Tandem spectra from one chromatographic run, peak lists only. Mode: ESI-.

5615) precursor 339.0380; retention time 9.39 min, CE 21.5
strong (>30%): 339.0380
medium (5-30%): 176.0040 248.8255 177.0114 163.1115
weak (<5%): 163.0321 321.2082 201.2220 180.0148

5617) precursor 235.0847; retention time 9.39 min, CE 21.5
strong (>30%): 69.0165
medium (5-30%): 145.0160 146.9586 90.9320 103.9186 128.9840 102.9319
weak (<5%): 232.1306 120.1350 87.9238 84.8963 197.7874

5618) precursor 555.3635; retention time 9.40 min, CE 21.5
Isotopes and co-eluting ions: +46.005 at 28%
strong (>30%): 555.3623
medium (5-30%): 163.0327 527.3647
weak (<5%): 147.0554 243.1604 446.1995 165.0275 441.0114 375.9635 212.9006

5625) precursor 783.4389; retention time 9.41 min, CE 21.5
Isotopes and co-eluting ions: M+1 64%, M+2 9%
strong (>30%): 112.9842
medium (5-30%): 68.9942
weak (<5%): 70.9500

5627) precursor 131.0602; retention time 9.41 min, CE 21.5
strong (>30%): 131.0603 113.9249
medium (5-30%): 99.9242 70.9663 87.0438
weak (<5%): 98.9378 85.0643 83.0495

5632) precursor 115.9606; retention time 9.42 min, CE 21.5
strong (>30%): 99.9243
medium (5-30%): 70.5667

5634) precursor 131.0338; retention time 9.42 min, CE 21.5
strong (>30%): 113.9249 99.9244
medium (5-30%): 87.0435 85.0644 98.9378
weak (<5%): 58.9772 126.9570

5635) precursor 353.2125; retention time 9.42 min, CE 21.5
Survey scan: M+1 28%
strong (>30%): 353.2125
weak (<5%): 339.7232 202.9684

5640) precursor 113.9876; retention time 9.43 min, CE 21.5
strong (>30%): 68.9943 69.9976 97.9299
medium (5-30%): 113.9877
weak (<5%): 57.0332 70.0824 63.0576

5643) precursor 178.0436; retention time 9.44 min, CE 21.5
strong (>30%): 178.0435 162.0247
medium (5-30%): 134.8737 146.0474
weak (<5%): 134.9866 84.9891 145.0400 161.8887 147.1401 163.9113

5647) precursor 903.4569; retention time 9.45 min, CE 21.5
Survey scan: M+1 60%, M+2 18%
strong (>30%): 158.9745 115.9194
medium (5-30%): 100.9321
weak (<5%): 163.0321 116.9268

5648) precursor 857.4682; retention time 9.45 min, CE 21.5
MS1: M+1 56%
strong (>30%): 112.9842
medium (5-30%): 68.9942 70.9537 163.0326 165.9781
weak (<5%): 158.9737

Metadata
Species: Solanum lycopersicum
Instrument: Thermo Q Exactive Plus Orbitrap
Study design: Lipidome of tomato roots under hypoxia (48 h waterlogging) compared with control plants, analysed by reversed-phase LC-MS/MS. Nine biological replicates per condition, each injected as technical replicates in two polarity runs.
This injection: material: roots; strain: Moneymaker; treatment: control (no waterlogging); extract: isopropanol/chloroform/methanol lipid extraction; method: C30 reversed phase, negative mode
Study: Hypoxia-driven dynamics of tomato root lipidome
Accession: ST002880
